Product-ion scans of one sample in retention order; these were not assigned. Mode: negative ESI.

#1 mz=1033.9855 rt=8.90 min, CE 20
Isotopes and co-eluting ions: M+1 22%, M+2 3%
68.995|7.75 112.986|100.00 357.925|1.65 724.803|1.14 1033.986|5.16

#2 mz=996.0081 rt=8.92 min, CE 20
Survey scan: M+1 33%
183.001|8.62 245.915|30.69 264.976|10.27 277.161|10.04 333.873|8.83
357.930|35.79 358.208|11.69 358.701|11.90 379.932|34.16 384.324|10.02
393.948|7.67 414.272|10.05 469.945|23.02 481.967|12.55 522.615|9.44
565.968|12.88 581.955|100.00 603.958|55.03 679.382|8.95 693.972|37.82
694.945|8.07 784.754|9.23 805.984|19.73 827.981|11.00 831.505|14.84
853.474|10.97 901.160|9.05 976.687|9.11

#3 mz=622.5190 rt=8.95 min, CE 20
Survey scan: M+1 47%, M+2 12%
65.002|9.09 84.011|6.20 85.007|100.00 222.741|1.34 261.149|1.02
330.954|1.10 332.130|1.11 333.017|1.02 562.521|2.33

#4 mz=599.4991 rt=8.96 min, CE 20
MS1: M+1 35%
61.989|100.00 87.117|1.13 539.515|2.25

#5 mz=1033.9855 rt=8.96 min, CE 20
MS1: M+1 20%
68.996|10.66 112.986|100.00 113.987|3.45 171.961|1.16 178.990|1.16
358.872|1.04 425.717|1.17 805.981|2.51 1033.991|3.32

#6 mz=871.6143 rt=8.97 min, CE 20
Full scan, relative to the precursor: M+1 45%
59.013|11.51 61.989|1.50 141.016|100.00 312.870|1.20 418.308|1.73
715.575|13.88 716.577|3.79 789.612|5.57 790.612|1.64 794.833|1.14
797.578|8.58 831.184|1.39 871.612|8.11

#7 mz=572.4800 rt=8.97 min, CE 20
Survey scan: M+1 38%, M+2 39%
102.046|67.87 127.970|36.52 180.864|22.41 186.924|9.34 189.120|19.20
210.162|51.61 231.980|13.17 272.134|72.51 296.204|38.26 307.799|44.78
369.128|21.18 402.944|11.88 413.052|52.25 419.952|15.82 431.052|26.32
455.481|54.39 470.231|54.00 495.953|23.71 498.797|32.23 506.213|40.89
520.384|44.78 523.520|12.03 544.502|37.01 572.484|100.00

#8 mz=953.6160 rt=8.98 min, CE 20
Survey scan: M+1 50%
59.014|8.84 66.912|2.85 101.973|3.44 121.875|2.74 141.016|96.97
217.930|2.08 223.020|100.00 223.189|2.39 459.449|2.26 574.993|2.03
708.495|3.46 715.328|2.31 715.571|37.60 716.583|5.99 719.153|1.75
749.484|2.01 764.869|1.90 789.613|24.74 790.614|4.90 797.570|2.55
834.514|2.25 871.611|20.87 872.111|2.75 872.501|2.41 872.614|3.56
879.587|2.26 893.588|2.45 953.617|1.78

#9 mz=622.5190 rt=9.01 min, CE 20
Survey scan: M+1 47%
59.013|2.04 61.989|1.59 64.005|3.10 65.002|13.78 74.876|2.32
84.012|9.42 85.007|100.00 98.970|1.07 169.124|2.02 203.988|1.98
272.880|1.28 530.464|2.67 542.218|1.50 562.521|3.65 581.115|1.29
604.245|2.39

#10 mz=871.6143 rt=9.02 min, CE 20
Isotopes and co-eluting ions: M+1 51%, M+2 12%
59.013|8.62 141.016|100.00 142.021|1.19 146.979|1.10 715.574|11.65
716.575|2.82 789.606|2.72 790.607|1.07 797.578|3.26 798.678|1.15
871.615|8.04

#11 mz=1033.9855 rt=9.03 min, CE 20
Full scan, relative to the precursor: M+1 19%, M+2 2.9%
68.996|7.35 112.985|100.00 152.110|1.07 627.067|1.06 1033.987|3.38

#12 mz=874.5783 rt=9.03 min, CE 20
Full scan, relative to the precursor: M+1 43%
59.013|10.27 131.033|1.69 141.016|100.00 142.020|4.06 143.992|2.95
353.671|1.15 487.171|1.16 718.537|2.06 792.576|1.04 800.543|1.76

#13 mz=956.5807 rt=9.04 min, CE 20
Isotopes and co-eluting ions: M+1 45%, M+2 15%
59.013|2.54 97.973|1.20 101.959|2.45 141.016|100.00 143.991|4.40
180.928|5.59 221.095|1.31 221.939|1.54 223.019|71.58 223.160|1.28
224.020|2.18 277.786|1.09 446.926|3.97 533.642|1.83 614.326|1.06
625.623|1.28 716.574|1.27 718.530|5.20 792.583|6.25 793.510|2.39
800.544|3.16 806.001|1.81 874.580|3.83 874.626|1.08 875.572|1.58
894.613|1.10 942.158|3.49

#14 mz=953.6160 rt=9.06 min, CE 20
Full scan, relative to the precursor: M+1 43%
47.941|6.89 59.013|10.45 76.059|3.68 141.018|83.84 143.888|4.00
171.848|4.70 221.004|3.08 223.019|100.00 483.137|3.56 573.111|4.89
596.030|3.81 680.742|9.50 692.902|3.69 708.504|3.29 714.566|3.94
715.575|55.32 716.573|5.68 723.176|7.19 748.479|3.17 748.912|2.82
749.911|5.08 761.918|3.76 789.609|15.00 797.596|3.97 834.524|2.85
871.587|2.72 871.617|13.67 941.325|3.18

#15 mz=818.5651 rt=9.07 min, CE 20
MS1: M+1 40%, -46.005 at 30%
50.042|4.39 65.002|10.05 70.026|6.20 84.010|17.63 85.007|100.00
87.004|3.99 157.174|3.65 159.916|3.15 255.174|2.17 292.716|4.25
420.760|2.66 445.473|1.49 456.008|5.60 460.956|2.53 500.460|4.22
512.228|9.47 563.048|2.27 582.181|5.73 616.867|4.57 624.789|3.09
674.874|2.66 716.528|1.73 719.554|3.33 744.560|11.27 759.562|2.66
764.241|1.80 798.561|12.93 818.570|38.65

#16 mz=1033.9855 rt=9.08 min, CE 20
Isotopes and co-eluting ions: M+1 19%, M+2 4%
68.995|7.81 112.985|100.00 458.506|1.07 1033.982|3.53

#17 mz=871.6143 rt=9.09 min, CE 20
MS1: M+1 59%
59.013|11.08 61.989|1.70 115.086|1.06 141.016|100.00 142.020|2.91
146.089|1.59 174.060|1.45 215.205|1.02 273.736|1.29 705.926|1.90
715.574|11.16 716.576|2.05 730.529|1.67 773.454|1.81 789.614|5.01
790.606|2.21 797.576|4.90 798.579|1.32 871.612|7.90

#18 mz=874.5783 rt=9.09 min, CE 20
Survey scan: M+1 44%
59.014|13.87 141.017|100.00 142.019|5.94 143.022|1.09 249.127|1.33
702.404|1.19 718.529|1.21 792.577|1.15 800.539|1.05

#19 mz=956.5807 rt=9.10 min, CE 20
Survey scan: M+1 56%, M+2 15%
59.014|3.43 141.017|100.00 143.988|1.30 161.177|1.31 223.019|48.66
225.036|1.06 653.853|1.11 718.538|4.57 718.586|1.70 733.491|1.13
735.091|1.30 792.591|1.05 793.576|1.78 805.984|2.28 815.508|1.17
952.524|1.33 956.590|1.84

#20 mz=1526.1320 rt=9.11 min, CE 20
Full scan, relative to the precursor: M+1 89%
56.843|9.91 113.544|8.77 175.332|5.84 215.347|4.96 233.284|3.86
255.230|3.69 440.239|4.22 509.934|6.81 556.036|4.67 619.658|6.95
645.926|8.34 718.537|28.98 719.551|5.61 790.626|5.40 792.493|4.93
792.572|100.00 793.588|4.53 840.507|3.70 1129.843|3.96 1136.247|4.83
1165.246|6.46 1250.632|4.21 1321.092|6.77 1424.291|3.71 1434.367|5.18
1452.057|5.38 1452.105|9.06 1526.139|84.96

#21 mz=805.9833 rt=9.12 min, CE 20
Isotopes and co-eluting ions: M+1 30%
55.069|5.28 67.953|1.09 83.051|11.64 133.162|9.61 135.870|10.44
175.857|2.37 202.258|1.67 205.034|2.42 253.092|3.91 264.320|6.25
284.270|3.46 354.298|3.88 370.826|2.26 412.726|6.38 544.518|3.31
566.864|4.41 668.192|8.20 703.831|4.75 717.587|1.86 765.219|3.60
770.603|4.69 794.235|3.46 805.985|100.00

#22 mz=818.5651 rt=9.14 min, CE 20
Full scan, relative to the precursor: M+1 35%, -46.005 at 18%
43.028|2.37 62.087|6.40 65.001|9.35 84.009|5.57 85.008|100.00
187.990|3.74 251.122|2.46 299.280|2.29 309.374|6.84 314.936|4.53
325.100|2.55 333.759|3.68 367.022|6.43 368.401|2.68 419.482|3.14
445.077|2.81 537.579|4.08 647.932|4.86 718.538|9.21 739.196|2.90
744.554|10.60 768.553|2.81 769.384|3.56 779.739|4.51 785.942|3.07
798.556|8.64 799.570|5.19 818.570|29.00

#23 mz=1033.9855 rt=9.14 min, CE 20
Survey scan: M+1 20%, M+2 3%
68.995|10.34 112.985|100.00 146.960|1.07 200.952|1.11 316.022|1.59
322.161|1.23 334.337|1.04 661.358|1.10 805.988|1.51 1033.979|2.74

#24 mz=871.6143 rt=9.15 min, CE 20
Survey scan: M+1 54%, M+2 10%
59.014|15.12 65.064|1.79 141.016|100.00 143.151|1.46 229.083|4.09
293.251|1.97 294.359|2.69 325.364|1.84 346.390|1.80 379.779|2.04
390.103|1.75 469.561|1.29 474.385|1.84 534.558|2.31 551.269|2.51
573.870|1.12 715.572|14.00 716.090|1.27 716.574|2.58 716.769|1.25
730.538|1.08 743.245|1.99 789.613|6.07 797.578|5.92 798.196|1.27
856.653|1.65 866.230|4.23 871.612|8.98

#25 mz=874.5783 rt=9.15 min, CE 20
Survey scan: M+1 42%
59.014|8.61 141.016|100.00 800.543|1.68 801.546|1.82

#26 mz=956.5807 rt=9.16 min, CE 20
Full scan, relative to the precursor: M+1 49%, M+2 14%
59.014|4.75 124.971|1.48 127.086|2.02 141.016|100.00 142.022|1.43
220.910|1.16 222.857|1.29 223.019|77.39 224.020|1.22 309.366|1.12
555.413|1.16 706.941|1.01 718.537|3.30 792.572|1.80 793.570|3.85
800.534|1.31 805.982|1.71 874.574|1.26 882.546|2.23 956.580|1.80

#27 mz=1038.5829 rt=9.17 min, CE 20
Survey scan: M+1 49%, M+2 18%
56.020|3.16 59.014|3.58 108.941|3.27 141.015|63.77 142.022|5.31
147.955|4.37 159.952|1.81 167.210|4.36 223.019|21.78 242.264|1.93
250.044|1.73 305.022|100.00 305.335|2.01 339.068|2.32 356.735|3.18
413.107|3.56 474.854|1.73 518.617|2.42 548.726|2.13 652.814|3.01
666.170|1.87 876.787|3.10 902.224|3.17 932.232|1.84 959.053|1.85
974.139|4.23 1002.032|2.83 1038.583|2.93

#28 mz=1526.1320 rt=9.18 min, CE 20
74.846|11.82 131.416|8.19 157.261|7.53 170.592|9.43 173.148|9.57
174.688|18.77 201.005|14.29 224.582|9.00 255.236|12.49 329.220|8.09
414.992|8.55 609.252|8.04 666.396|16.08 718.531|25.07 771.397|12.49
789.551|20.26 789.601|10.35 792.572|76.17 900.893|8.20 912.969|7.92
1188.571|12.68 1355.260|9.15 1370.526|12.50 1370.629|10.71 1394.691|14.34
1452.087|17.31 1454.282|7.45 1526.128|100.00

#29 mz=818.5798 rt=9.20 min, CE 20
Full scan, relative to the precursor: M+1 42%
59.014|2.83 64.005|4.27 65.001|3.95 84.009|1.54 85.007|25.61
159.960|1.80 255.235|6.45 273.334|2.25 281.249|11.91 329.197|1.39
338.908|1.59 343.994|1.16 366.303|1.64 385.666|2.56 395.930|2.96
400.082|1.09 434.954|2.13 520.352|2.91 569.754|1.22 631.836|1.39
718.538|4.84 719.544|2.32 744.503|3.38 744.554|100.00 745.560|9.45
748.065|1.44 798.567|1.11 818.587|12.92

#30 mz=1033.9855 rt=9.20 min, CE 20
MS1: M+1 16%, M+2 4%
68.994|2.43 112.985|100.00 299.004|1.32 512.753|1.81 576.260|1.07
973.528|1.16 1033.986|4.21

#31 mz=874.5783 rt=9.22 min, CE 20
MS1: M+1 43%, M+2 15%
59.014|20.25 61.987|1.17 141.016|100.00 142.020|5.38 143.992|1.03
160.117|1.17 592.683|1.57 718.538|3.14 800.537|1.58

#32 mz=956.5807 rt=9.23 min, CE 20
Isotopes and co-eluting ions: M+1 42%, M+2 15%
42.998|1.18 59.014|3.50 127.117|1.12 141.017|100.00 186.819|2.00
223.019|54.59 224.025|3.36 231.029|1.07 393.458|1.38 396.891|2.23
462.801|1.35 546.167|1.14 575.761|1.87 717.192|2.63 718.539|4.32
759.985|3.16 788.605|1.25 792.573|4.59 800.545|1.88 805.962|1.67
874.577|3.33 875.602|1.09 885.534|1.35 956.592|1.77

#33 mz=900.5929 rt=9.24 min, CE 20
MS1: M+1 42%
59.014|10.64 130.945|1.06 141.017|100.00 142.022|1.91 147.002|2.22
167.012|4.41 744.549|1.99 818.592|1.99 826.561|1.85 841.526|1.52

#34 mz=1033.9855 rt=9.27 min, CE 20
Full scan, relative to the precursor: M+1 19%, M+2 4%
68.996|6.02 112.985|100.00 113.985|1.32 277.184|1.25 342.177|1.34
736.016|1.46 957.558|1.04 1033.985|3.93

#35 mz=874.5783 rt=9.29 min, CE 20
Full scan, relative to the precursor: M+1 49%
59.014|12.99 140.935|2.14 140.968|2.23 141.017|100.00 289.331|1.46
311.168|4.10 344.832|1.15 377.008|1.07 391.234|1.07 564.665|1.33
568.871|1.48 635.248|1.89 718.545|4.30 756.177|2.82 775.781|1.09
792.575|1.31

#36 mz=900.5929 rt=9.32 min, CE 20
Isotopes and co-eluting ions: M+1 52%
59.014|7.32 141.017|100.00 142.019|1.74 744.553|1.38 818.592|1.81
826.553|1.17

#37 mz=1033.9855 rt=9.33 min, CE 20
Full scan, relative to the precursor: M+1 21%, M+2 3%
68.995|16.72 112.985|100.00 179.791|1.01 373.316|1.42 454.872|1.39
602.812|1.04 731.923|1.06 1033.986|9.18

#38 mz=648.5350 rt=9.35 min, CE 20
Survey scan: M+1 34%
64.005|3.09 65.001|8.86 84.010|5.98 85.008|100.00 153.872|1.12
499.690|1.00 588.515|1.91

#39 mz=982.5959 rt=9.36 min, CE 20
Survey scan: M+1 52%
59.013|8.82 61.991|4.33 122.967|1.45 141.016|100.00 223.019|61.52
224.023|1.06 241.076|1.72 288.833|1.39 522.243|1.05 668.039|1.30
744.547|3.64 745.558|1.50 786.790|1.41 805.987|4.99 806.987|16.65
807.990|25.93 809.000|3.55 818.593|3.00 819.583|1.69 826.553|2.70
900.591|1.85 908.559|1.43 982.593|1.35

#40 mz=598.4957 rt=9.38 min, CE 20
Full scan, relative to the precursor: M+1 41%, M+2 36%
89.123|28.27 107.881|22.12 183.914|22.71 251.246|23.08 275.896|89.70
301.901|44.95 311.933|16.14 334.242|7.31 337.413|40.45 371.322|19.54
388.257|17.10 419.255|88.09 426.670|14.33 453.040|30.83 467.094|8.65
479.211|27.91 513.707|59.28 517.163|31.69 521.161|29.35 521.971|8.75
531.061|13.39 552.216|9.92 561.779|21.96 566.305|59.67 598.501|100.00

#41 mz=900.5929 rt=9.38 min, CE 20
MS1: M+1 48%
59.014|3.81 141.017|100.00 567.245|1.22 826.560|2.67

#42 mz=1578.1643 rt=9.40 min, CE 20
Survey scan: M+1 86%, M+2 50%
67.636|3.83 87.728|3.36 170.892|5.20 189.929|5.38 208.257|4.22
250.841|7.56 255.236|3.74 255.260|5.35 266.074|4.02 281.249|3.94
310.854|3.29 355.274|3.31 363.495|10.14 378.706|11.55 442.996|4.55
564.385|3.58 736.243|5.00 744.554|25.39 756.930|3.46 783.249|4.05
818.537|3.87 818.589|100.00 819.594|9.44 1207.157|3.55 1400.418|4.27
1504.123|6.65 1530.120|3.64 1578.164|64.06

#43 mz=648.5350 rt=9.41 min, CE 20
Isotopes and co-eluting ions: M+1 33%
64.005|1.54 65.001|9.37 83.025|2.57 84.012|14.18 84.948|1.12
85.008|100.00 323.766|1.03 430.449|1.04 564.095|1.27 588.521|2.84
619.242|1.12

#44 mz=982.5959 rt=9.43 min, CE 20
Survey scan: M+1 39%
59.014|10.50 61.988|6.07 140.915|1.02 141.017|100.00 178.851|1.68
223.020|71.78 224.022|2.09 313.144|1.15 357.274|1.16 489.385|1.02
619.676|1.24 671.835|1.71 700.728|1.59 726.585|1.10 744.554|5.95
805.983|6.32 806.989|15.64 807.990|43.48 808.989|4.47 818.581|6.48
819.594|2.73 875.276|1.24 900.597|2.98 982.600|3.18

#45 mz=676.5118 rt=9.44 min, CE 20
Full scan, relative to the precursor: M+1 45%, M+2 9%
68.996|15.75 112.985|100.00 286.207|1.02 525.229|1.03

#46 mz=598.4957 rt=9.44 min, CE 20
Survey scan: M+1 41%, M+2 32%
46.049|12.88 58.899|6.56 93.001|7.09 95.890|15.31 98.929|24.15
100.930|10.00 112.050|8.79 177.950|12.32 244.993|33.28 249.965|13.15
282.176|17.54 312.253|9.98 316.354|13.95 346.285|29.61 353.415|10.31
371.239|17.22 378.330|21.36 402.064|10.31 435.249|28.27 461.822|16.77
461.912|75.39 483.209|33.98 495.179|24.01 517.257|23.06 538.518|52.59
557.126|22.94 586.085|63.48 598.496|100.00

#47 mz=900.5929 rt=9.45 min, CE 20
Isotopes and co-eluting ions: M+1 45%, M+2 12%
59.014|9.37 141.016|100.00 142.016|1.15 333.106|1.54 462.761|1.06
745.549|1.29 818.589|1.39 826.547|2.29 900.590|2.19

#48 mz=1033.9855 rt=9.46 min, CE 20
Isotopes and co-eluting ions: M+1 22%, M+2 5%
68.995|10.44 112.985|100.00 113.989|1.08 190.967|1.39 411.463|1.08
481.061|1.19 684.125|1.03 805.975|2.29 1033.986|6.00

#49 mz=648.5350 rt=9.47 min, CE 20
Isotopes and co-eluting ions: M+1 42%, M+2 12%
65.001|17.22 84.012|8.02 85.008|100.00 88.004|1.71 266.743|1.28
267.783|1.03 418.038|1.74 564.104|1.57 569.235|1.16 588.518|1.72
642.020|2.67 644.468|1.21

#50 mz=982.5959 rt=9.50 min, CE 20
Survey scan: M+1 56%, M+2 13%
59.013|10.53 60.016|2.16 61.989|3.21 131.089|1.36 141.016|100.00
142.018|1.62 167.012|2.36 180.168|1.52 197.894|1.10 221.922|1.07
222.935|1.28 223.019|93.51 224.026|1.79 356.133|1.87 486.442|1.15
726.787|2.68 744.552|2.70 805.982|13.64 806.987|11.82 807.991|41.31
808.991|5.49 818.587|3.52 818.996|1.18 826.552|3.88 900.591|3.49
908.561|1.72 911.525|2.11 912.917|1.29

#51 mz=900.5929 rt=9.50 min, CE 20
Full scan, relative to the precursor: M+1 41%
59.014|7.51 96.960|1.12 140.880|1.03 141.016|100.00 586.961|1.01
826.554|1.20 900.601|1.75

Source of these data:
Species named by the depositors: Mesocricetus auratus
MS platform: Agilent 6545 QTOF
Study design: Untargeted lipidomics of Syrian hamster brain across hibernation stages: torpor, arousal and euthermic control. The study uses iterative MS/MS to annotate brain lipids and re-identify a methylated lysophosphatidic acid that increases in torpor.
Preparation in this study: Right brain hemisphere snap-frozen, lipids extracted at CEMBIO; reversed-phase UHPLC (Poroshell 120 EC-C18) with Agilent 6545 QTOF-MS, positive and negative ESI, iterative MS/MS.
Run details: chromatography: Reversed phase; Agilent InfinityLab Poroshell 120 EC-C18 (100 x 3mm,2.7um); material: Brain
Dataset: Advanced Lipidomics Using UHPLC-ESI-QTOF-MS/MS Reveals Novel Lipids in Hibernating Syrian Hamsters
Repository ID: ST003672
